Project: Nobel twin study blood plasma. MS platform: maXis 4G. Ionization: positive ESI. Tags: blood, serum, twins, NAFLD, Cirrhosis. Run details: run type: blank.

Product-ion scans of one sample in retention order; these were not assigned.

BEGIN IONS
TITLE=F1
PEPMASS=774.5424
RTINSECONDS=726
120.968 2
125.002 8
146.983 2
184.074 100
185.078 8
186.083 4
731.501 4
770.600 11
771.598 5
772.587 17
774.550 9
END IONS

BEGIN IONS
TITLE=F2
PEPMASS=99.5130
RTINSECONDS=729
79.000 89
83.072 12
88.006 75
97.010 100
END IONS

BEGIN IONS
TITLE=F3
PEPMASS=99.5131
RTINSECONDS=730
78.999 14
79.998 34
83.998 15
84.997 16
88.005 100
96.872 6
97.010 89
98.008 32
END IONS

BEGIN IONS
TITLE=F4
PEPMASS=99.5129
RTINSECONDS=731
88.005 43
89.002 44
92.999 20
93.999 19
97.010 100
98.002 18
END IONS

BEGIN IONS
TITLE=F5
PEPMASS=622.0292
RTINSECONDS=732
79.053 5
118.073 6
193.968 6
212.918 6
213.987 6
287.949 6
290.919 8
351.967 6
540.003 11
558.017 7
618.467 7
620.352 6
620.422 7
622.029 100
END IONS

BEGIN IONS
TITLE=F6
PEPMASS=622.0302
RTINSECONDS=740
164.957 7
184.116 4
201.975 5
243.944 6
247.246 4
264.119 4
269.937 5
285.950 4
290.929 8
354.943 4
540.012 12
558.017 5
619.329 4
622.030 100
END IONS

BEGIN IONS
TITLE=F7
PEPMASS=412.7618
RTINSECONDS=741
167.005 13
184.074 100
185.080 29
213.024 16
219.040 13
252.065 17
265.072 12
269.151 15
307.170 13
325.176 13
333.147 13
337.173 19
361.177 44
378.218 15
END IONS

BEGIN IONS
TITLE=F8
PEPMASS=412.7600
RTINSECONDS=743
86.099 16
104.110 22
125.000 47
151.005 18
155.005 18
164.999 14
165.023 13
167.039 18
174.994 21
184.075 100
330.680 22
341.179 14
361.171 19
403.273 21
END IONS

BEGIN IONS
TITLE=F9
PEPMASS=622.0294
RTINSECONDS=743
139.146 7
212.911 11
243.940 8
248.921 9
269.939 13
286.945 7
289.950 14
351.960 9
413.968 11
475.993 14
540.009 10
558.029 7
620.444 10
622.028 100
END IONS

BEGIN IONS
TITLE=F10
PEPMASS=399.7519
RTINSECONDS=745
86.098 38
149.132 16
151.005 17
163.021 17
184.073 67
195.140 19
238.091 19
264.268 22
279.268 24
324.703 19
337.169 100
373.085 16
389.753 16
397.239 16
END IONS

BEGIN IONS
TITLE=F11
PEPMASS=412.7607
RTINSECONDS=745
86.097 27
104.106 10
125.001 12
140.987 12
180.078 10
181.021 12
184.074 100
185.014 14
191.000 10
239.065 10
361.176 10
363.177 14
403.284 19
412.767 14
END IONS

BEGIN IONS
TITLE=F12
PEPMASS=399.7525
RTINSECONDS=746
81.070 15
86.098 18
184.074 100
193.029 21
208.031 23
239.059 21
259.120 14
272.992 24
279.272 17
337.171 66
340.177 15
372.717 26
389.760 22
392.854 15
END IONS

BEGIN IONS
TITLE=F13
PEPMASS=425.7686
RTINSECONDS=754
86.097 30
124.998 13
137.099 13
165.094 16
184.074 100
185.080 25
201.008 13
233.090 16
256.026 14
281.067 24
317.163 16
337.164 15
364.166 14
395.770 13
END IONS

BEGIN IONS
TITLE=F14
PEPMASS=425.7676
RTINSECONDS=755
140.984 7
165.092 12
170.992 7
179.001 9
184.075 100
187.006 8
211.029 12
225.041 9
273.103 8
316.002 7
337.158 7
361.166 14
423.200 7
423.227 11
END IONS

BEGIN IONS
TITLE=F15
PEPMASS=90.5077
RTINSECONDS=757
78.999 4
79.997 20
88.005 100
89.005 20
END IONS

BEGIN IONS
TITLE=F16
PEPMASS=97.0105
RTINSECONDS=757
96.057 88
97.010 100
97.043 34
97.076 97
END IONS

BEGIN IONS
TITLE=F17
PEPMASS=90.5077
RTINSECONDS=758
79.000 76
79.997 11
88.006 100
END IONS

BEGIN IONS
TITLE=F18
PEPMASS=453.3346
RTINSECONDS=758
163.014 8
187.038 75
188.048 9
205.043 9
206.158 10
287.112 9
337.171 11
389.759 11
391.222 9
428.201 13
432.190 10
451.212 20
451.301 14
453.338 100
END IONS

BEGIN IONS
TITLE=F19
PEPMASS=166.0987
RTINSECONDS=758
80.962 11
84.040 12
93.074 9
124.086 100
125.092 14
129.056 13
148.087 31
150.095 17
154.957 14
160.084 5
END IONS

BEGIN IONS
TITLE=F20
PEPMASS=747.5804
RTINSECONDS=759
86.098 3
125.000 8
184.074 100
185.077 18
186.078 5
361.274 2
743.578 16
744.583 24
745.597 5
747.578 4
END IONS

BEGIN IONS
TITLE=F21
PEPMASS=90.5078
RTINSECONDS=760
88.004 100
89.004 11
90.509 5
END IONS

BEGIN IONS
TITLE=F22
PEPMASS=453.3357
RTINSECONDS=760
86.095 10
95.088 9
170.999 6
177.091 5
179.043 7
187.037 58
277.129 9
283.108 6
386.726 8
450.296 11
451.219 9
451.263 6
451.301 10
453.334 100
END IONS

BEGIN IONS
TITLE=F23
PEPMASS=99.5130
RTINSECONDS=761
78.998 7
79.998 10
88.005 56
89.007 12
92.949 5
97.010 100
98.010 5
END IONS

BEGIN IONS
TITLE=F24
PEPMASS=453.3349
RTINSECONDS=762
165.857 3
184.077 5
187.039 81
188.041 11
203.183 3
208.070 3
273.827 3
282.281 3
352.822 3
392.136 3
442.812 3
450.280 3
451.275 4
453.336 100
END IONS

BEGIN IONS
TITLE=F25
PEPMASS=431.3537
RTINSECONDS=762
86.096 29
87.065 12
97.103 15
153.053 15
163.113 24
165.091 45
166.098 15
184.071 25
223.994 12
337.176 13
365.881 15
399.273 14
429.374 100
431.353 93
END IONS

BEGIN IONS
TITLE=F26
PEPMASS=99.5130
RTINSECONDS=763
78.980 14
79.001 36
79.044 8
79.999 13
83.997 50
88.005 100
92.953 11
97.010 86
98.006 27
END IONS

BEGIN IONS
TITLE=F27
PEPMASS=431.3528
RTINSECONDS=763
119.088 11
149.099 8
163.114 9
165.092 49
167.073 73
176.082 14
177.090 20
177.127 12
184.072 16
191.074 9
205.122 12
232.143 9
429.377 53
431.356 100
END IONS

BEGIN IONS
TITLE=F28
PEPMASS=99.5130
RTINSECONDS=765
78.999 36
88.005 83
93.004 15
97.010 100
97.053 13
END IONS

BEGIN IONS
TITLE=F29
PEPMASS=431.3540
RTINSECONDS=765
133.099 11
135.084 16
139.079 15
151.077 17
163.113 23
165.093 62
167.070 33
175.112 13
184.070 13
191.113 17
193.088 11
208.105 14
429.378 100
431.355 77
END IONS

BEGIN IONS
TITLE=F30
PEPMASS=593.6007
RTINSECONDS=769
117.096 3
184.080 4
213.106 3
283.295 4
309.331 17
310.311 100
311.314 18
327.333 15
453.204 3
535.687 5
556.440 3
575.527 3
590.729 4
593.602 52
END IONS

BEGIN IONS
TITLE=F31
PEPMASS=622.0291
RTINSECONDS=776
81.035 5
227.927 11
267.938 10
285.950 6
331.968 5
393.970 8
395.963 7
428.700 6
457.969 8
477.981 5
540.003 18
618.576 6
619.451 5
622.028 100
END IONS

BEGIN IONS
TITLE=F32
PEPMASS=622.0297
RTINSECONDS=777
228.916 5
245.930 8
251.126 6
264.281 5
267.943 5
287.941 5
305.098 5
393.973 7
403.752 6
411.987 5
477.986 6
540.009 6
620.440 8
622.031 100
END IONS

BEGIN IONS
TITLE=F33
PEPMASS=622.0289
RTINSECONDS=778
101.072 7
167.947 8
212.915 8
223.940 7
227.926 12
232.921 8
247.936 20
248.915 9
331.949 8
540.011 25
541.002 14
558.035 10
619.625 11
622.031 100
END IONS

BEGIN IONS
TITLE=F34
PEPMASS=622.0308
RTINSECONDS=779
165.131 4
227.928 4
227.956 5
229.915 6
271.145 5
275.124 4
287.142 6
331.954 6
346.214 4
415.974 9
477.989 6
540.016 13
620.447 5
622.031 100
END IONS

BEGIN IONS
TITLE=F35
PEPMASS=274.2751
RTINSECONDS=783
87.979 8
88.077 7
135.083 7
165.066 4
174.074 4
215.172 7
235.879 5
258.862 5
274.276 100
END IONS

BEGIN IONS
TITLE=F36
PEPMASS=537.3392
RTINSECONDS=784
158.995 10
282.286 10
299.068 6
299.305 8
311.307 6
408.790 11
489.808 22
517.344 8
523.302 8
534.459 7
535.242 6
535.329 7
535.448 6
537.339 100
END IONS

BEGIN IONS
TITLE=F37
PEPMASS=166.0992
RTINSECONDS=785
84.059 8
107.023 12
107.055 3
124.088 84
125.084 19
126.060 7
126.078 9
138.059 10
138.927 8
148.093 9
149.073 5
150.064 9
166.100 100
END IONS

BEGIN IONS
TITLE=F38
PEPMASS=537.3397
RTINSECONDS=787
133.856 5
154.995 5
193.194 6
237.145 5
267.090 5
282.281 12
336.806 6
378.737 5
408.784 9
489.799 6
507.834 5
519.490 5
534.849 5
537.344 100
END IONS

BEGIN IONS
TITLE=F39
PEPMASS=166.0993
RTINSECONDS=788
83.062 13
84.046 13
107.052 6
119.957 8
124.087 100
125.081 27
126.001 5
126.086 12
136.962 12
138.061 14
148.084 9
149.075 17
166.099 93
END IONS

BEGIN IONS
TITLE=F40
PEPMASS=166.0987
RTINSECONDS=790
84.026 15
120.972 11
123.084 9
124.089 85
125.084 26
126.069 11
137.084 11
139.098 12
148.965 16
149.076 33
150.085 7
157.872 10
166.099 100
END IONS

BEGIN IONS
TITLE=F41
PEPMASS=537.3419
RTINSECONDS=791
81.071 6
180.924 6
199.090 7
281.298 12
282.283 15
283.275 7
285.047 5
318.791 9
369.365 6
489.812 13
507.807 7
535.292 5
535.319 7
537.339 100
END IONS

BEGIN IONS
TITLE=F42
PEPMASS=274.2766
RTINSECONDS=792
87.977 5
119.956 5
149.085 5
163.071 4
190.106 4
213.089 4
214.112 7
217.101 4
234.115 4
249.136 5
255.122 3
256.263 10
259.127 5
274.275 100
END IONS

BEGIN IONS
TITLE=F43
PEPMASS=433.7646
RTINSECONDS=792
131.001 32
140.987 37
163.017 27
184.075 100
191.003 23
207.949 23
208.073 24
229.037 31
245.043 23
258.101 24
262.251 23
361.173 59
375.285 27
406.266 23
END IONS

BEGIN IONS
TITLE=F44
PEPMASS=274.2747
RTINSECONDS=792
93.068 4
105.072 5
106.084 7
107.973 6
124.088 4
138.143 6
172.918 5
199.072 6
215.998 3
232.107 7
247.130 3
256.263 11
259.085 5
274.276 100
END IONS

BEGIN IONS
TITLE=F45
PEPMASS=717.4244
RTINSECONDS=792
151.097 4
170.116 4
183.906 4
184.074 100
195.135 4
375.215 4
442.224 5
497.282 27
499.307 4
575.496 10
713.442 4
714.436 7
714.657 4
717.428 18
END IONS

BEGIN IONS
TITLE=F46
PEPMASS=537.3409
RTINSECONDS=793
95.087 4
228.031 4
271.149 3
282.277 16
292.129 4
314.823 6
426.796 4
453.818 4
454.063 4
471.803 4
489.800 4
506.364 6
507.809 5
537.341 100
END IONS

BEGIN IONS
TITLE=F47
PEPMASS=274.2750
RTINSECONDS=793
107.966 3
118.086 3
133.060 4
171.041 3
194.005 4
204.147 4
230.191 3
231.906 4
255.256 3
256.192 2
256.267 15
274.277 100
END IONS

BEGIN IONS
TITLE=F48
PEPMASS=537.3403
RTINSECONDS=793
101.074 5
121.102 3
147.065 3
253.104 3
282.276 21
283.286 5
291.156 3
300.117 5
311.289 5
449.811 4
489.802 12
535.322 3
535.525 4
537.340 100
END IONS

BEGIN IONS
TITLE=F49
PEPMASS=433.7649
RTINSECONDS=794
79.056 36
86.096 80
125.002 100
143.001 37
163.017 36
181.018 36
184.074 100
185.081 36
199.006 51
221.086 45
231.031 42
362.177 59
363.160 59
431.224 43
END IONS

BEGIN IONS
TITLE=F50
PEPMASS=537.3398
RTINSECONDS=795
202.985 4
251.000 4
256.267 3
282.277 15
318.796 6
336.809 4
369.194 4
371.233 3
381.818 5
426.797 11
489.798 8
499.262 4
535.483 5
537.341 100
END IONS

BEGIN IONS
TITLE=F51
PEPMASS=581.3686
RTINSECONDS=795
97.103 5
109.100 6
133.084 6
267.943 5
273.118 5
282.291 7
300.143 5
346.972 5
435.119 6
542.296 5
579.201 6
579.341 8
579.403 6
581.366 100
END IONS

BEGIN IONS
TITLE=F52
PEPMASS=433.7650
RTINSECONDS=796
86.098 59
158.116 28
163.015 42
178.995 47
184.074 100
213.005 35
213.048 29
225.042 50
229.037 38
235.097 30
273.117 34
277.073 29
277.120 28
361.167 34
END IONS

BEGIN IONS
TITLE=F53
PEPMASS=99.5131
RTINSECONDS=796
78.998 22
88.005 100
97.010 31
98.003 31
END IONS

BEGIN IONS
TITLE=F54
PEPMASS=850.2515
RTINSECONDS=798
184.075 40
225.041 43
267.001 43
285.014 39
299.063 74
341.014 36
355.072 97
356.070 37
359.029 35
371.105 100
372.104 56
373.102 35
445.121 69
808.008 72
END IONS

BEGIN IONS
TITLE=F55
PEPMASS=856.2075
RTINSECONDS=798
184.075 67
225.044 11
281.049 13
286.010 15
299.066 13
300.070 10
301.059 12
355.071 18
356.068 37
359.025 10
371.110 10
373.100 12
447.109 10
856.207 100
END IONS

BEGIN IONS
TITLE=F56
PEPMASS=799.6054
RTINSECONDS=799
125.001 9
184.075 100
185.078 8
186.079 3
795.611 18
796.612 14
797.618 4
799.604 5
END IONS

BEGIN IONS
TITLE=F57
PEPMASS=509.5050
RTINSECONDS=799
155.021 19
226.216 25
226.248 14
254.246 90
282.282 76
283.290 17
428.239 18
433.997 14
468.297 13
485.849 18
506.355 22
507.236 27
507.372 21
509.510 100
END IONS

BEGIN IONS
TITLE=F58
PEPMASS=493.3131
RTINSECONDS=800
95.086 5
127.114 5
163.102 5
245.063 5
285.794 5
286.830 5
318.789 6
433.305 5
453.324 7
475.419 5
489.814 12
491.196 5
491.294 17
493.315 100
END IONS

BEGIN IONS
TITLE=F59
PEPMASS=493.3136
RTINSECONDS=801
160.907 4
167.041 3
209.082 4
253.109 3
272.809 4
301.832 3
307.802 3
437.304 4
474.986 4
487.810 5
489.814 10
491.188 4
491.812 4
493.319 100
END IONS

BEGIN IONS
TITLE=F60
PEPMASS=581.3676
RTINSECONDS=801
81.071 8
112.046 7
159.973 7
185.139 8
232.087 6
259.114 11
282.283 8
287.234 10
295.200 9
307.191 8
464.247 6
538.545 7
562.561 6
581.365 100
END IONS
